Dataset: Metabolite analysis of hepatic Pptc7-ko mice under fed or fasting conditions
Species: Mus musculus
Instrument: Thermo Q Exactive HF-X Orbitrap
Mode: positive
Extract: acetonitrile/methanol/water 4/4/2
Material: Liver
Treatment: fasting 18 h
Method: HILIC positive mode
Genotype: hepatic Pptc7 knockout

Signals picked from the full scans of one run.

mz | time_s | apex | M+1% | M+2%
220.118 | 695 | 6.8e5 | - | -
388.173 | 695 | 4.8e5 | - | -
336.140 | 695 | 4.4e5 | - | -
408.029 | 695 | 3.9e5 | - | -
85.029 | 695 | 3.5e5 | - | -
216.014 | 695 | 3.1e5 | - | -
132.077 | 696 | 3.1e6 | 5 | -
112.051 | 696 | 1.7e6 | - | -
100.076 | 696 | 1.3e6 | - | -
308.091 | 696 | 1.1e6 | 11 | -
424.102 | 696 | 9.2e5 | - | -
346.041 | 696 | 8.8e5 | - | -
575.101 | 696 | 8.8e5 | - | -
234.025 | 696 | 7.4e5 | - | -
84.045 | 696 | 7.0e5 | - | -
229.118 | 696 | 4.8e5 | - | -
342.131 | 696 | 3.5e5 | - | -
171.076 | 696 | 2.9e5 | - | -
120.066 | 696 | 1.8e6 | 7 | -
247.094 | 696 | 1.1e6 | 13 | -
687.117 | 696 | 8.9e5 | 27 | -
157.097 | 696 | 3.9e5 | - | -
332.147 | 696 | 3.2e5 | - | -
247.129 | 696 | 3.1e5 | - | -
374.157 | 696 | 3.0e5 | - | -
70.066 | 696 | 2.9e5 | - | -
176.128 | 697 | 1.3e6 | 10 | -
749.105 | 697 | 7.4e5 | 29 | -
442.042 | 697 | 7.3e5 | 15 | -
402.021 | 697 | 3.3e5 | - | -
125.071 | 697 | 3.0e5 | - | -
123.055 | 697 | 2.4e6 | - | -
214.107 | 697 | 1.2e6 | 14 | -
640.197 | 697 | 4.0e5 | - | -
506.006 | 697 | 4.0e5 | - | -
76.040 | 697 | 3.0e5 | - | -
298.141 | 697 | 2.9e5 | - | -
340.160 | 698 | 9.8e5 | 19 | -
299.121 | 698 | 6.7e5 | - | -
621.168 | 698 | 4.6e5 | - | -
289.114 | 698 | 2.9e5 | - | -
98.984 | 698 | 2.8e5 | - | -
336.165 | 699 | 2.8e6 | 16 | -
258.378 | 699 | 1.2e6 | - | -
257.838 | 699 | 1.1e6 | - | -
338.030 | 699 | 7.8e5 | - | -
124.999 | 699 | 9.0e5 | - | -
184.073 | 700 | 2.0e6 | 6 | -
305.145 | 700 | 9.7e5 | - | -
515.213 | 701 | 2.2e6 | 19 | -
296.066 | 701 | 6.7e5 | - | -
400.051 | 701 | 6.0e5 | - | -
537.195 | 701 | 5.6e5 | - | -
780.551 | 701 | 3.6e5 | - | -
98.984 | 701 | 3.4e5 | - | -
257.846 | 701 | 3.0e5 | - | -
221.018 | 701 | 2.9e5 | - | -
380.155 | 701 | 1.3e6 | 14 | -
125.000 | 701 | 9.1e5 | - | -
318.076 | 701 | 5.1e5 | - | -
218.984 | 701 | 3.9e5 | - | -
132.102 | 702 | 1.6e6 | - | -
414.064 | 702 | 8.1e5 | 14 | -
263.124 | 702 | 5.6e5 | - | -
257.099 | 702 | 5.5e5 | - | -
374.144 | 702 | 5.4e5 | - | -
86.097 | 702 | 4.6e5 | - | -
354.139 | 702 | 1.6e6 | 18 | -
183.975 | 702 | 6.9e5 | - | -
747.049 | 702 | 2.8e5 | - | -
344.147 | 703 | 2.5e6 | 16 | -
369.213 | 703 | 1.1e6 | 22 | -
288.253 | 703 | 7.3e5 | 22 | -
262.906 | 703 | 4.6e5 | - | -
358.217 | 703 | 3.4e5 | - | -
290.120 | 703 | 3.0e5 | - | -
132.077 | 704 | 2.2e6 | - | -
142.086 | 704 | 1.5e6 | 8 | -
142.948 | 704 | 1.3e6 | - | -
104.993 | 704 | 1.3e6 | - | -
126.022 | 704 | 9.9e5 | - | -
157.061 | 704 | 8.9e5 | - | -
205.082 | 704 | 6.8e5 | - | -
831.289 | 704 | 3.3e5 | 40 | -
191.066 | 704 | 1.3e6 | 7 | -
74.097 | 704 | 1.3e6 | 7 | -
144.982 | 704 | 1.2e6 | - | -
130.050 | 704 | 1.2e6 | 6 | -
140.068 | 704 | 6.9e5 | - | -
146.019 | 704 | 5.5e5 | - | -
125.071 | 704 | 3.3e5 | - | -
229.155 | 705 | 2.8e6 | 11 | -
111.056 | 705 | 1.1e6 | - | -
146.980 | 705 | 5.5e5 | - | -
708.511 | 705 | 5.0e5 | 54 | 20
260.867 | 705 | 3.7e5 | - | -
460.269 | 705 | 3.4e5 | 26 | -
357.213 | 706 | 2.3e6 | - | -
231.097 | 706 | 2.0e6 | 11 | -
444.031 | 706 | 9.4e5 | 13 | -
339.122 | 706 | 6.9e5 | 16 | -
262.181 | 706 | 5.5e5 | - | -
130.159 | 706 | 4.0e5 | - | -
314.136 | 706 | 3.3e5 | - | -
76.076 | 706 | 3.1e5 | - | -
556.138 | 706 | 8.9e5 | 19 | -
486.063 | 706 | 3.1e5 | - | -
215.139 | 706 | 3.1e5 | - | -
261.418 | 707 | 5.1e5 | - | -
96.045 | 707 | 2.9e5 | - | -
464.081 | 708 | 2.2e6 | 18 | -
249.144 | 708 | 9.3e5 | 12 | -
129.066 | 708 | 4.0e5 | - | -
106.087 | 708 | 1.7e6 | - | -
360.141 | 708 | 9.1e5 | - | -
108.056 | 708 | 7.1e5 | - | -
74.061 | 708 | 5.4e5 | - | -
511.096 | 709 | 2.6e6 | 17 | 3
138.058 | 709 | 2.0e6 | 4 | -
124.087 | 709 | 1.0e6 | 7 | -
241.155 | 709 | 7.8e5 | - | -
120.048 | 709 | 6.8e5 | - | -
229.118 | 709 | 5.9e5 | 15 | -
171.113 | 709 | 4.4e5 | - | -
307.083 | 710 | 2.4e6 | 21 | -
527.070 | 710 | 8.8e5 | 16 | 10
212.095 | 710 | 6.1e5 | 23 | -
766.065 | 710 | 4.5e5 | 31 | -
691.062 | 710 | 4.4e5 | 19 | 37
673.069 | 710 | 4.2e5 | 28 | 21
360.129 | 710 | 3.8e5 | 16 | -
290.170 | 710 | 3.5e5 | - | -
213.123 | 710 | 3.3e5 | - | -
568.138 | 710 | 3.0e5 | - | -
635.141 | 710 | 3.5e6 | 27 | 13
484.117 | 710 | 5.7e5 | 21 | -
242.115 | 710 | 5.1e5 | - | -
157.074 | 710 | 3.3e5 | - | -
199.999 | 710 | 2.8e5 | - | -
130.086 | 711 | 1.3e6 | 5 | -
296.066 | 711 | 1.2e6 | 8 | 8
134.081 | 711 | 8.2e5 | - | -
250.051 | 711 | 5.2e5 | - | -
247.129 | 711 | 3.5e5 | - | -
707.034 | 711 | 2.9e5 | 37 | 65
189.160 | 711 | 2.8e5 | - | -
100.087 | 712 | 2.4e6 | 5 | -
231.170 | 712 | 7.2e5 | 13 | -
225.207 | 712 | 7.1e5 | 14 | -
673.099 | 712 | 6.2e5 | 25 | 18
782.039 | 712 | 4.3e5 | 30 | 14
689.071 | 712 | 8.6e5 | 22 | -
711.054 | 712 | 3.0e5 | - | -
158.922 | 714 | 8.4e5 | - | -
96.928 | 714 | 5.0e5 | - | -
727.027 | 714 | 3.8e5 | 27 | 31
311.102 | 715 | 2.2e6 | 9 | 4
349.058 | 715 | 9.7e5 | 10 | 10
291.130 | 716 | 5.9e5 | 18 | -
387.014 | 716 | 4.7e5 | - | -
78.956 | 716 | 3.3e5 | - | -
96.928 | 717 | 1.2e6 | - | -
81.988 | 718 | 1.4e6 | - | -
156.042 | 719 | 3.5e6 | 5 | -
200.068 | 719 | 2.1e6 | 7 | 8
250.051 | 719 | 1.9e6 | 8 | 8
152.022 | 719 | 8.9e5 | - | -
176.894 | 719 | 7.6e5 | - | -
231.988 | 719 | 4.8e5 | - | -
392.906 | 719 | 4.3e5 | - | -
294.929 | 719 | 4.0e5 | - | -
237.892 | 720 | 1.6e6 | - | -
96.928 | 720 | 1.4e6 | - | -
394.043 | 720 | 7.8e5 | - | -
408.806 | 720 | 7.0e5 | - | -
348.028 | 720 | 5.4e5 | - | -
544.761 | 720 | 4.8e5 | - | -
799.386 | 720 | 4.2e5 | 46 | 35
446.762 | 720 | 3.2e5 | - | -
310.850 | 720 | 3.0e5 | - | -
335.868 | 720 | 1.0e6 | 25 | 29
348.807 | 720 | 3.5e5 | - | -
290.883 | 721 | 3.3e6 | 5 | 27
372.829 | 721 | 2.2e6 | 7 | 36
724.802 | 721 | 1.2e6 | 16 | 67
112.896 | 721 | 9.8e5 | - | -
470.806 | 721 | 9.7e5 | 13 | 45
310.829 | 721 | 9.4e5 | - | -
214.850 | 721 | 9.2e5 | - | -
453.167 | 721 | 8.9e5 | - | -
532.845 | 721 | 8.5e5 | - | -
484.794 | 721 | 6.9e5 | - | -
318.879 | 721 | 6.5e5 | - | -
434.867 | 721 | 6.3e5 | - | -
630.825 | 721 | 5.8e5 | - | -
433.846 | 721 | 5.4e5 | 19 | 34
666.760 | 721 | 5.3e5 | 23 | 59
122.925 | 721 | 5.3e5 | - | -
486.838 | 721 | 5.2e5 | - | -
568.782 | 721 | 4.7e5 | - | -
386.817 | 721 | 4.4e5 | - | -
530.827 | 721 | 4.2e5 | - | -
531.824 | 721 | 4.1e5 | 42 | 64
239.890 | 721 | 3.9e5 | - | -
220.901 | 721 | 3.8e5 | - | -
506.783 | 721 | 3.7e5 | - | -
764.737 | 721 | 3.7e5 | - | -
629.801 | 721 | 3.6e5 | - | -
192.907 | 721 | 3.5e5 | - | -
308.850 | 721 | 3.4e5 | - | -
410.804 | 721 | 3.1e5 | - | -
446.783 | 721 | 2.9e5 | - | -
336.890 | 722 | 1.9e6 | 8 | 6
238.913 | 722 | 1.5e6 | - | -
140.936 | 722 | 1.0e6 | - | -
250.884 | 722 | 9.9e5 | - | -
334.873 | 722 | 8.4e5 | - | -
582.771 | 722 | 5.7e5 | 23 | 44
822.779 | 722 | 5.6e5 | - | -
138.920 | 722 | 4.8e5 | - | -
710.827 | 722 | 4.7e5 | - | -
680.747 | 722 | 4.1e5 | - | -
582.717 | 722 | 4.1e5 | - | -
778.725 | 722 | 3.9e5 | - | -
312.827 | 722 | 3.7e5 | - | -
824.778 | 722 | 3.2e5 | - | -
235.151 | 722 | 2.9e5 | - | -
180.871 | 722 | 2.9e5 | - | -
288.840 | 722 | 2.8e5 | - | -
141.913 | 723 | 6.0e5 | - | -
806.805 | 723 | 3.9e5 | - | -
610.851 | 723 | 2.7e6 | 14 | 39
291.155 | 723 | 5.2e5 | - | -
552.809 | 723 | 3.5e5 | - | -
650.786 | 723 | 3.2e5 | - | -
329.111 | 723 | 3.1e5 | - | -
708.828 | 724 | 8.2e5 | 18 | -
454.832 | 724 | 5.3e5 | - | -
358.853 | 724 | 2.9e5 | - | -
594.877 | 725 | 2.1e6 | 12 | 38
692.854 | 725 | 6.9e5 | 20 | 50
320.916 | 725 | 4.6e5 | - | -
566.797 | 725 | 3.4e5 | - | -
312.061 | 725 | 3.4e5 | - | -
516.871 | 725 | 3.0e5 | - | -
418.893 | 725 | 3.0e5 | - | -
790.831 | 725 | 3.0e5 | - | -
114.893 | 725 | 2.9e5 | - | -
274.909 | 725 | 1.9e6 | 5 | 24
356.855 | 725 | 1.2e6 | - | -
676.880 | 725 | 5.1e5 | 16 | 40
417.872 | 725 | 2.8e5 | - | -
578.904 | 726 | 1.4e6 | 16 | 28
201.934 | 726 | 1.3e6 | - | -
169.986 | 726 | 7.4e5 | - | -
185.960 | 726 | 7.3e5 | - | -
319.895 | 726 | 5.6e5 | - | -
438.858 | 726 | 4.9e5 | - | -
294.855 | 726 | 4.2e5 | - | -
296.087 | 726 | 3.7e5 | - | -
191.040 | 726 | 3.5e5 | - | -
536.835 | 726 | 3.5e5 | - | -
796.525 | 726 | 2.8e5 | 36 | -
176.128 | 726 | 1.6e6 | 8 | -
520.861 | 726 | 3.1e5 | - | -
198.110 | 726 | 3.0e5 | - | -
123.055 | 727 | 3.4e6 | 8 | -
480.926 | 727 | 3.0e6 | 12 | 23
562.930 | 727 | 1.6e6 | 15 | 19
196.878 | 727 | 1.6e6 | - | -
340.881 | 727 | 1.2e6 | 6 | 22
660.906 | 727 | 5.6e5 | - | -
602.864 | 727 | 3.7e5 | - | -
546.956 | 728 | 2.1e6 | 14 | 15
258.936 | 728 | 2.0e6 | 4 | 14
324.907 | 728 | 1.9e6 | 6 | 12
78.956 | 728 | 1.6e6 | - | -
158.922 | 728 | 1.5e6 | - | -
161.993 | 728 | 1.1e6 | 7 | 11
644.933 | 728 | 7.1e5 | 17 | 26
123.941 | 728 | 6.8e5 | - | -
422.884 | 728 | 6.7e5 | - | -
504.888 | 728 | 4.3e5 | - | -
303.921 | 728 | 4.3e5 | - | -
278.881 | 728 | 4.2e5 | - | -
221.918 | 728 | 4.0e5 | - | -
586.890 | 728 | 3.8e5 | - | -
726.936 | 728 | 3.4e5 | - | -
742.909 | 728 | 3.2e5 | - | -
180.904 | 729 | 1.5e6 | - | -
406.910 | 729 | 8.1e5 | - | -
107.967 | 729 | 4.8e5 | - | -
628.959 | 730 | 9.8e5 | 16 | 18
488.914 | 730 | 6.1e5 | - | -
262.907 | 730 | 5.7e5 | - | -
570.917 | 730 | 4.7e5 | - | -
652.920 | 731 | 3.7e5 | - | -
242.962 | 732 | 2.9e6 | - | -
308.933 | 732 | 2.6e6 | 6 | 9
164.930 | 732 | 1.6e6 | - | -
472.940 | 732 | 9.7e5 | 11 | 8
140.068 | 732 | 8.2e5 | - | -
554.943 | 732 | 8.0e5 | 13 | 13
694.988 | 732 | 7.9e5 | 19 | 12
287.947 | 732 | 7.0e5 | - | -
636.946 | 732 | 5.4e5 | 14 | -
710.961 | 732 | 5.2e5 | 23 | 24
254.983 | 732 | 4.0e5 | - | -
776.991 | 732 | 4.0e5 | 20 | -
718.949 | 732 | 3.5e5 | - | -
344.910 | 732 | 3.1e5 | - | -
597.011 | 732 | 2.5e6 | 19 | 6
228.022 | 732 | 2.2e6 | 7 | -
612.985 | 732 | 1.7e6 | 16 | 8
374.963 | 732 | 1.7e6 | 10 | -
390.936 | 732 | 1.3e6 | 10 | 8
679.014 | 732 | 1.2e6 | 17 | -
107.967 | 732 | 8.5e5 | - | -
271.973 | 732 | 7.6e5 | - | -
246.933 | 732 | 6.2e5 | - | -
761.017 | 732 | 6.0e5 | 25 | -
620.972 | 732 | 6.0e5 | - | -
205.944 | 732 | 4.4e5 | - | -
702.975 | 732 | 3.1e5 | 21 | -
353.976 | 732 | 3.1e5 | - | -
451.953 | 732 | 3.0e5 | - | -
843.020 | 732 | 2.9e5 | - | -
292.959 | 733 | 3.4e6 | 7 | -
538.969 | 733 | 1.0e6 | 18 | -
456.966 | 733 | 9.8e5 | 13 | -
685.436 | 733 | 8.7e5 | 45 | -
183.975 | 733 | 7.6e5 | - | -
189.970 | 733 | 6.2e5 | - | -
148.993 | 733 | 5.4e5 | - | -
250.949 | 733 | 3.7e5 | - | -
270.977 | 733 | 3.6e5 | - | -
262.982 | 733 | 3.5e5 | - | -
344.984 | 733 | 3.3e5 | - | -
328.936 | 733 | 3.1e5 | - | -
369.950 | 733 | 2.9e5 | - | -
142.948 | 733 | 1.6e6 | - | -
78.956 | 733 | 1.2e6 | - | -
266.923 | 733 | 2.8e5 | - | -
168.099 | 734 | 4.3e5 | - | -
106.046 | 735 | 3.3e5 | - | -
169.986 | 735 | 3.6e5 | - | -
147.121 | 741 | 7.1e5 | - | -
389.132 | 742 | 9.3e5 | 15 | -
162.112 | 746 | 1.6e6 | 8 | -
223.075 | 746 | 1.4e6 | 7 | 5
118.087 | 746 | 8.9e5 | - | -
106.087 | 746 | 7.7e5 | 4 | -
110.072 | 746 | 5.4e5 | 7 | -
111.056 | 746 | 4.7e5 | 7 | -
101.071 | 746 | 4.7e5 | 5 | -
204.123 | 747 | 3.6e5 | - | -
90.092 | 747 | 3.1e5 | - | -
88.076 | 748 | 1.5e6 | 5 | -
86.909 | 749 | 2.8e6 | - | -
134.118 | 749 | 6.9e5 | - | -
125.938 | 749 | 6.4e5 | - | -
721.506 | 749 | 3.6e5 | - | -
130.159 | 749 | 2.9e5 | - | -
255.101 | 749 | 1.7e6 | 8 | 5
277.083 | 749 | 3.4e5 | - | -
118.087 | 750 | 9.3e5 | - | -
160.264 | 750 | 2.0e6 | - | -
120.966 | 752 | 9.5e5 | - | -
780.551 | 752 | 6.9e5 | - | -
146.019 | 752 | 1.7e6 | - | -
182.115 | 752 | 1.5e6 | - | -
169.986 | 752 | 1.1e6 | - | -
222.005 | 752 | 4.1e5 | - | -
101.060 | 753 | 2.6e6 | 6 | -
198.089 | 753 | 3.1e5 | - | -
227.114 | 753 | 2.9e5 | - | -
86.909 | 754 | 2.0e6 | - | -
276.191 | 754 | 3.5e5 | - | -
104.107 | 755 | 3.5e6 | - | -
162.137 | 755 | 2.5e6 | 12 | -
663.454 | 755 | 1.6e6 | 44 | 14
272.017 | 755 | 3.6e5 | - | -
238.110 | 755 | 3.3e5 | - | -
159.105 | 755 | 3.1e5 | - | -
169.986 | 756 | 2.9e6 | - | -
181.028 | 756 | 1.9e6 | - | -
162.140 | 756 | 1.7e6 | 17 | -
185.959 | 756 | 1.3e6 | - | -
191.041 | 756 | 7.3e5 | - | -
222.055 | 756 | 4.3e5 | - | -
228.022 | 756 | 4.2e5 | - | -
781.554 | 756 | 3.3e5 | - | -
160.630 | 756 | 1.1e6 | - | -
159.638 | 756 | 1.1e6 | - | -
160.001 | 757 | 2.1e6 | - | -
160.264 | 758 | 2.6e6 | - | -
160.005 | 758 | 5.4e5 | - | -
335.063 | 758 | 3.8e5 | - | -
88.076 | 759 | 1.2e6 | - | -
274.274 | 759 | 4.9e5 | - | -
